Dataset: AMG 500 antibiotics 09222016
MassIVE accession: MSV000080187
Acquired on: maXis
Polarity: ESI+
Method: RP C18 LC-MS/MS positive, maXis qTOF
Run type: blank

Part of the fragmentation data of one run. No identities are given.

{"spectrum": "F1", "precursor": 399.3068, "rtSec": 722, "msms": [[83.0477, 73], [85.0993, 53], [117.9576, 49], [133.9753, 59], [135.9663, 65], [168.9501, 51], [181.9994, 71], [184.8876, 71], [207.1985, 73], [229.0546, 90], [253.2509, 65], [278.8192, 75], [297.1112, 71], [300.2885, 100], [333.8307, 90], [343.2265, 65], [351.8341, 92], [353.8322, 96]]}

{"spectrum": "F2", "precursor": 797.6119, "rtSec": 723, "msms": [[227.2011, 1], [228.2025, 1], [255.2312, 2], [256.2374, 1], [283.2636, 2], [284.2638, 1], [311.2958, 1], [793.6614, 1], [794.6595, 1], [797.6121, 100]]}

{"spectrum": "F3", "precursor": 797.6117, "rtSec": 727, "msms": [[227.2035, 2], [255.2327, 2], [256.2352, 1], [283.2643, 2], [284.2657, 1], [311.2971, 1], [312.2958, 1], [793.6542, 1], [794.6655, 1], [797.6126, 100]]}

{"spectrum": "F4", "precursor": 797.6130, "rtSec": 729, "msms": [[227.2014, 2], [228.2064, 1], [255.2336, 1], [256.2325, 1], [283.2637, 1], [311.2952, 1], [312.2952, 1], [793.6599, 2], [794.6605, 2], [795.6740, 1], [797.6116, 100]]}

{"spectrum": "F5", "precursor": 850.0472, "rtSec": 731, "msms": [[117.0922, 3], [184.0781, 3], [212.9166, 4], [228.9107, 3], [232.1354, 2], [232.9202, 2], [243.9365, 2], [245.9372, 14], [246.9226, 2], [248.9183, 5], [523.4737, 3], [523.9528, 2], [543.9653, 4], [675.9803, 5], [695.9906, 3], [808.0005, 100], [809.0045, 16], [850.0464, 16]]}

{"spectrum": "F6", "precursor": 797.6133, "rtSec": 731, "msms": [[177.1105, 1], [188.1036, 1], [227.2039, 1], [243.1506, 1], [255.2025, 1], [256.2310, 1], [283.2618, 2], [284.2697, 1], [311.2990, 1], [312.3012, 1], [337.2324, 1], [375.2150, 1], [675.3306, 1], [709.5599, 1], [719.2616, 1], [793.6650, 2], [794.6696, 1], [797.6121, 100]]}

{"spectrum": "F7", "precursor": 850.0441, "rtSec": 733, "msms": [[149.9473, 2], [175.9894, 7], [227.9277, 5], [230.9346, 3], [237.9749, 3], [245.9400, 2], [246.9196, 5], [248.9145, 4], [250.9095, 3], [318.9224, 2], [319.9396, 6], [328.9666, 2], [357.9470, 3], [543.9615, 2], [675.9852, 7], [807.9987, 100], [808.9992, 15], [850.0514, 10]]}

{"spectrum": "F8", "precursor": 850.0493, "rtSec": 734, "msms": [[164.9593, 4], [183.9567, 4], [243.9403, 5], [245.9359, 13], [250.9085, 4], [299.9212, 4], [319.9285, 4], [359.9489, 6], [431.9469, 6], [523.4855, 5], [543.9681, 7], [655.9700, 5], [675.9778, 6], [694.0071, 6], [695.9888, 6], [807.9959, 100], [809.0042, 13], [850.0370, 9]]}

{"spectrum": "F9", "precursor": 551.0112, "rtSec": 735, "msms": [[113.9646, 22], [115.9627, 44], [117.9586, 15], [131.9746, 19], [133.9715, 100], [135.9699, 32], [150.1065, 17], [151.9798, 16], [185.9474, 15], [247.9322, 47], [453.9491, 15], [470.9882, 17], [471.9901, 30], [472.9822, 18], [527.0004, 40], [527.9930, 35], [536.9957, 32], [538.5021, 19]]}

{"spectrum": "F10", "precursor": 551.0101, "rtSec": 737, "msms": [[95.0093, 41], [115.9612, 69], [117.9589, 35], [133.9722, 75], [151.9798, 45], [175.9888, 18], [245.9361, 17], [247.9329, 46], [470.9919, 22], [471.9796, 29], [480.9863, 48], [481.9891, 19], [526.9963, 39], [527.9938, 85], [528.9877, 29], [536.9949, 100], [537.9929, 32], [538.9935, 18]]}

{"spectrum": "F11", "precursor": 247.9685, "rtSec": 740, "msms": [[113.9645, 22], [114.9598, 13], [115.9613, 12], [117.9571, 11], [123.1182, 17], [124.0856, 100], [132.9763, 33], [137.0603, 16], [138.9863, 18], [149.9848, 35], [173.9880, 16], [179.0071, 16], [182.8508, 9], [186.0386, 15], [211.8918, 11], [226.9186, 11], [246.2469, 17]]}

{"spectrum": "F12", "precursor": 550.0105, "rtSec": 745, "msms": [[95.0089, 26], [115.9591, 86], [116.9673, 14], [117.9615, 14], [133.9702, 100], [151.9818, 58], [245.9412, 13], [246.9214, 14], [247.9331, 39], [471.9894, 13], [480.9897, 27], [481.9943, 14], [526.9919, 62], [527.5013, 19], [527.9935, 18], [528.9974, 14], [537.4980, 19], [538.0046, 28]]}

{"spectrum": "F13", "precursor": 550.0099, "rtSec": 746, "msms": [[95.0121, 8], [113.9618, 9], [115.9609, 41], [133.9698, 100], [151.9822, 41], [182.9707, 8], [229.9240, 13], [245.9361, 16], [247.9304, 11], [250.9091, 10], [470.9849, 11], [526.5016, 9], [526.9931, 49], [527.9932, 18], [528.4973, 12], [536.9985, 28], [537.4809, 9], [537.9943, 12]]}

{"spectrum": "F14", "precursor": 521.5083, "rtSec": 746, "msms": [[136.9192, 44], [154.9359, 19], [175.0093, 21], [190.9195, 17], [210.0646, 20], [234.9226, 17], [247.9296, 28], [250.9048, 21], [284.9436, 16], [373.8972, 16], [396.9011, 17], [426.4511, 21], [451.4917, 86], [472.9102, 17], [486.0258, 17], [498.4957, 100], [499.2060, 16], [507.4937, 73]]}

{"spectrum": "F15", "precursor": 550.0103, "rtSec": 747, "msms": [[95.0095, 21], [113.9620, 15], [115.9604, 82], [117.9592, 19], [133.9693, 100], [151.9810, 34], [245.9367, 16], [247.9347, 18], [470.9834, 19], [471.9821, 19], [480.9864, 13], [496.4830, 15], [526.9947, 58], [527.4942, 15], [527.9955, 33], [536.9971, 56], [537.9987, 14], [538.4968, 26]]}

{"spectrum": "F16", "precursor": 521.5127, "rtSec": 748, "msms": [[153.0069, 17], [190.9256, 16], [205.8903, 16], [244.9421, 20], [245.8288, 17], [294.8685, 18], [299.0557, 16], [395.4839, 36], [431.9178, 15], [434.0070, 16], [451.4986, 45], [453.9502, 17], [454.9285, 18], [472.9275, 18], [494.0708, 15], [498.4911, 60], [505.3480, 15], [507.4994, 100]]}

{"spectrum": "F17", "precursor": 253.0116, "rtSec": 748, "msms": [[90.9460, 16], [97.9894, 19], [98.9912, 15], [99.9858, 62], [115.9623, 100], [117.9973, 56], [118.9441, 15], [133.9754, 93], [134.9688, 22], [136.0085, 36], [154.0203, 26], [170.9615, 23], [177.0209, 17], [228.9505, 15], [229.9568, 17], [229.9991, 41], [247.9661, 64], [248.9984, 21]]}

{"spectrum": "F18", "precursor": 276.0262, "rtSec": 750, "msms": [[76.9701, 4], [99.9874, 33], [108.9580, 4], [117.9961, 34], [129.0521, 4], [136.0107, 17], [170.9589, 6], [193.9743, 7], [206.9814, 19], [211.9843, 24], [224.9920, 11], [226.8957, 5], [229.9966, 100], [248.0042, 6], [253.0142, 6], [253.8822, 5], [256.2596, 4], [274.2742, 9]]}

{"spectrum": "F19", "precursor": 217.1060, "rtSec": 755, "msms": [[105.0348, 19], [113.9871, 9], [133.9275, 26], [134.9941, 15], [143.9979, 15], [145.9625, 9], [151.9393, 14], [152.9323, 10], [158.0773, 12], [160.9836, 12], [168.9421, 9], [169.9494, 8], [182.9105, 7], [194.9493, 11], [210.9172, 16], [211.9343, 9], [217.1064, 100]]}

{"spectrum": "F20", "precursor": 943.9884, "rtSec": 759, "msms": [[119.0831, 14], [144.0654, 14], [334.1630, 15], [404.2061, 15], [521.6691, 20], [568.2650, 15], [598.5244, 14], [648.6588, 19], [703.8509, 14], [706.6926, 14], [744.7783, 15], [751.2043, 15], [817.2822, 15], [860.0884, 15], [865.8837, 16], [891.7588, 15], [916.4225, 17], [943.9890, 100]]}

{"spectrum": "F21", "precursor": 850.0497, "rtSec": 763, "msms": [[212.9187, 3], [227.9252, 4], [228.9107, 4], [243.9439, 4], [245.9353, 8], [246.9209, 9], [248.9171, 6], [266.9287, 3], [299.9265, 3], [327.9831, 3], [368.9837, 2], [543.9454, 2], [563.9778, 2], [675.9752, 7], [808.0002, 100], [809.0043, 24], [810.0071, 4], [850.0438, 11]]}

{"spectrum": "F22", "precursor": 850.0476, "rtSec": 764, "msms": [[183.9592, 3], [212.9181, 3], [227.9240, 3], [245.9384, 10], [246.9207, 4], [247.9330, 2], [317.9394, 2], [451.9566, 2], [543.9647, 3], [563.9630, 4], [583.9702, 2], [655.9670, 4], [675.9778, 8], [722.7208, 2], [807.9996, 100], [809.0023, 11], [809.9958, 3], [850.0554, 15]]}

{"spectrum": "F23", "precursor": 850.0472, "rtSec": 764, "msms": [[243.9374, 4], [245.9413, 7], [246.9220, 7], [248.9159, 2], [299.9292, 4], [348.9720, 3], [381.9562, 2], [543.9691, 2], [563.9752, 3], [605.2815, 2], [655.9771, 3], [675.9730, 6], [676.9858, 2], [693.9958, 4], [808.0009, 100], [808.9984, 12], [809.9949, 2], [850.0386, 14]]}

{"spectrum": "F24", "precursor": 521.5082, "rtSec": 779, "msms": [[149.0434, 13], [246.9240, 13], [269.9602, 16], [298.0618, 19], [305.9755, 18], [361.2198, 13], [395.4797, 25], [442.4906, 51], [451.4942, 41], [451.9959, 30], [453.9534, 21], [459.8509, 13], [484.9340, 13], [498.4923, 100], [507.4981, 43], [507.9928, 17], [509.9641, 16], [516.4953, 14]]}

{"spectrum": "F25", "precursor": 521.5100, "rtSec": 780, "msms": [[115.0766, 18], [218.8716, 18], [246.9205, 23], [247.9307, 18], [254.9709, 25], [339.9744, 17], [404.4741, 25], [431.8480, 19], [447.9405, 30], [451.4897, 86], [453.9457, 19], [454.9303, 20], [476.8474, 20], [498.4981, 100], [499.2064, 19], [507.4984, 100], [508.0021, 39], [510.0041, 18]]}
